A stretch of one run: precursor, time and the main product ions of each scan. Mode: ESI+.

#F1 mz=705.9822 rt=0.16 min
m/z (Th);abundance
602.026;108
644.008;1000
645.010;111
685.981;44
705.976;142

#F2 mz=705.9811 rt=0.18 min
m/z (Th);abundance
602.024;154
603.012;40
622.021;36
644.010;1000
645.014;109
685.975;36
705.985;272

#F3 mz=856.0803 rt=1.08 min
m/z (Th);abundance
235.057;1000
236.063;108
237.071;45
644.011;353
645.013;63

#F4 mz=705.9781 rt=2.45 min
m/z (Th);abundance
582.013;50
602.023;233
644.009;1000
645.019;92
705.984;152

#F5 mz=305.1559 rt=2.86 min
m/z (Th);abundance
84.959;97
123.044;121
137.061;55
151.038;134
165.054;74
222.895;47
305.158;1000

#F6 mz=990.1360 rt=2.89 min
m/z (Th);abundance
369.115;1000
370.120;193
371.126;43
644.011;171

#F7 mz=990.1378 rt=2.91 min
m/z (Th);abundance
369.115;1000
370.119;253
387.120;32
644.011;178

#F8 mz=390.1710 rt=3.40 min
m/z (Th);abundance
70.066;1000
108.045;94
112.086;177
124.086;109
156.011;173
186.031;225
204.044;217
279.090;675

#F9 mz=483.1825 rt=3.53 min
m/z (Th);abundance
140.070;101
181.054;42
221.080;59
483.182;1000

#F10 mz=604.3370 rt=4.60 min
m/z (Th);abundance
140.070;55
163.037;58
181.048;63
262.926;61
275.165;100
303.087;65
604.337;1000

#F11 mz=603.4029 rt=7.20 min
m/z (Th);abundance
367.205;49
603.406;1000

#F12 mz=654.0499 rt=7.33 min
m/z (Th);abundance
654.049;682
654.382;1000

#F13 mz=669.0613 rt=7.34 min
m/z (Th);abundance
124.078;47
133.087;55
177.108;70
262.927;77
311.293;67
622.027;51
624.695;48
625.034;65
666.414;54
667.046;74
667.393;71
669.057;1000

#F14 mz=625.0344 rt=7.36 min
m/z (Th);abundance
393.969;33
475.993;30
477.990;49
540.005;125
558.018;37
622.029;1000
623.031;181
625.031;47

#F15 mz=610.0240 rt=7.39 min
m/z (Th);abundance
121.065;36
133.086;47
181.045;18
200.953;22
227.126;20
407.203;17
451.236;24
495.256;27
565.988;43
566.348;19
578.361;22
608.019;41
608.348;85
610.022;1000

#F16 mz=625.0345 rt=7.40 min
m/z (Th);abundance
477.990;47
540.006;123
558.017;34
622.029;1000
623.032;159

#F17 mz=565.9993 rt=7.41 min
m/z (Th);abundance
89.060;53
133.086;36
163.109;24
177.110;37
247.201;28
291.233;36
451.231;45
522.303;23
563.318;27
563.987;98
564.320;89
565.996;1000

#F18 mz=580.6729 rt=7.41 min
m/z (Th);abundance
133.087;52
144.078;33
177.111;51
183.098;39
243.120;33
363.176;32
451.232;36
536.645;52
537.323;34
578.361;77
578.667;96
578.865;41
579.004;63
580.674;1000

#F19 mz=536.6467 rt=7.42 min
m/z (Th);abundance
133.086;52
163.110;33
194.936;40
262.922;34
451.229;41
495.268;33
534.343;78
534.639;115
534.974;159
536.645;1000

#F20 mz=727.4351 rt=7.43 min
m/z (Th);abundance
89.059;10
121.064;9
133.084;17
144.072;9
146.092;9
166.090;12
177.113;33
227.132;10
247.205;12
291.231;13
724.487;15
724.941;14
725.433;9
727.435;1000

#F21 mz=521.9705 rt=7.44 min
m/z (Th);abundance
363.184;61
519.970;118
520.295;163
521.971;1000

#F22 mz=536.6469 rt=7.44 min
m/z (Th);abundance
89.059;101
262.923;112
534.644;215
534.837;163
536.649;1000

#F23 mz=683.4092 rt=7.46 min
m/z (Th);abundance
80.055;8
121.065;14
133.087;21
144.078;18
163.112;12
177.113;16
247.205;13
271.145;9
397.722;8
640.356;15
680.424;14
680.462;23
681.405;13
683.408;1000

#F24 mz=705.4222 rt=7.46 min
m/z (Th);abundance
133.085;21
247.208;11
385.184;10
639.892;9
644.010;29
647.368;9
702.384;14
702.917;9
703.410;21
705.420;1000

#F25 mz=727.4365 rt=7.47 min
m/z (Th);abundance
133.090;45
177.111;26
247.205;35
279.094;23
291.232;22
408.209;23
595.348;23
661.387;26
724.420;24
724.483;22
727.434;1000

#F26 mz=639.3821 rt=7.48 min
m/z (Th);abundance
121.062;11
177.110;15
233.078;11
311.296;14
596.826;12
636.381;18
636.438;14
639.380;1000

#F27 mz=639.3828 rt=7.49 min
m/z (Th);abundance
105.072;15
146.095;16
166.092;14
177.112;18
227.196;15
636.879;23
637.354;35
639.381;1000

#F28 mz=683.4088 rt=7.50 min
m/z (Th);abundance
680.440;25
681.440;29
683.406;1000

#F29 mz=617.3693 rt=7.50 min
m/z (Th);abundance
269.937;60
289.939;62
331.953;93
351.962;61
393.969;238
413.976;104
415.973;102
455.988;242
457.983;87
475.993;179
477.989;328
540.006;1000
558.017;311
617.370;936

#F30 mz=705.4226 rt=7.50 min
m/z (Th);abundance
705.420;1000

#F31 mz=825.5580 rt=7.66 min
m/z (Th);abundance
823.621;19
825.555;1000

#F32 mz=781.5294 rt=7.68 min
m/z (Th);abundance
375.248;8
385.184;9
778.479;10
779.473;10
781.528;1000

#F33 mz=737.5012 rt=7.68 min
m/z (Th);abundance
734.443;10
734.941;11
735.407;7
737.503;1000

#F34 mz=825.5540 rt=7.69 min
m/z (Th);abundance
825.555;1000

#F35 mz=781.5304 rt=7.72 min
m/z (Th);abundance
345.236;38
781.531;1000

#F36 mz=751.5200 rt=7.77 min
m/z (Th);abundance
218.919;21
291.227;20
748.943;22
751.520;1000

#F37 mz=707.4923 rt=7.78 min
m/z (Th);abundance
174.877;18
313.273;31
644.006;18
707.493;1000

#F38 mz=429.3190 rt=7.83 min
m/z (Th);abundance
226.953;43
311.296;167
427.205;47
429.318;1000

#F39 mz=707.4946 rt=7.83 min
m/z (Th);abundance
707.492;1000

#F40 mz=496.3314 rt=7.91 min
m/z (Th);abundance
496.328;1000
496.831;520

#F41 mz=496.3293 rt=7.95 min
m/z (Th);abundance
493.279;68
494.282;49
494.316;39
496.328;1000

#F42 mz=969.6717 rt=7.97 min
m/z (Th);abundance
374.708;87
969.672;1000

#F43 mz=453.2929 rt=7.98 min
m/z (Th);abundance
133.087;83
453.290;1000

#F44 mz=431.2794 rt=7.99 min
m/z (Th);abundance
158.965;185
311.290;290
312.293;122
429.319;317
431.282;1000

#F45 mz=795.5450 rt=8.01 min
m/z (Th);abundance
128.953;12
216.923;7
795.544;1000

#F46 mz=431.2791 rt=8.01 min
m/z (Th);abundance
311.293;394
429.312;277
431.278;1000

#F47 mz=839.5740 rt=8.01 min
m/z (Th);abundance
839.572;1000

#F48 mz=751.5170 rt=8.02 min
m/z (Th);abundance
751.336;5
751.409;12
751.519;1000

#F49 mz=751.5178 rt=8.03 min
m/z (Th);abundance
751.345;5
751.518;1000
751.641;5

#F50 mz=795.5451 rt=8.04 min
m/z (Th);abundance
200.947;5
792.479;6
793.520;5
795.544;1000

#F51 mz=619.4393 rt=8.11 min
m/z (Th);abundance
289.941;44
331.953;74
351.962;51
393.972;109
413.975;72
415.971;60
455.987;95
457.980;32
475.995;130
477.990;215
540.006;534
541.007;46
558.016;176
619.440;1000

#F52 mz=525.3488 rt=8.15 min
m/z (Th);abundance
133.085;44
375.172;96
522.336;40
522.597;200
523.602;122
525.348;1000

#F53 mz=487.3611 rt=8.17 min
m/z (Th);abundance
263.046;111
264.051;18
319.109;217
320.112;45
337.115;12
375.173;283
376.175;69
377.178;16
431.235;36
487.360;1000

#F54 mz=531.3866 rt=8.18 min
m/z (Th);abundance
120.969;26
135.114;13
375.174;14
376.178;19
431.237;23
531.387;1000

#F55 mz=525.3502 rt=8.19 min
m/z (Th);abundance
89.060;16
133.087;17
319.108;32
327.202;16
375.169;33
522.596;54
523.598;53
525.350;1000

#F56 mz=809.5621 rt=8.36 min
m/z (Th);abundance
184.070;27
809.560;1000

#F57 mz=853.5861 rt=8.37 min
m/z (Th);abundance
200.952;47
853.588;1000

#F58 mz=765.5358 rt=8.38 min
m/z (Th);abundance
184.073;10
356.868;10
765.535;1000

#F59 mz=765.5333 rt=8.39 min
m/z (Th);abundance
200.956;13
765.534;1000

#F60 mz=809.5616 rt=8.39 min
m/z (Th);abundance
184.074;67
226.950;20
809.559;1000

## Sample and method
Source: Homo sapiens
Mass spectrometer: maXis
Preparation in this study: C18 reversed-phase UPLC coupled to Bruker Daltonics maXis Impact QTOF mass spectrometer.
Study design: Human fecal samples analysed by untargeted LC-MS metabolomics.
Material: feces
Method: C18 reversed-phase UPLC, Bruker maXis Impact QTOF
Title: ONR - Human- QTOF
MassIVE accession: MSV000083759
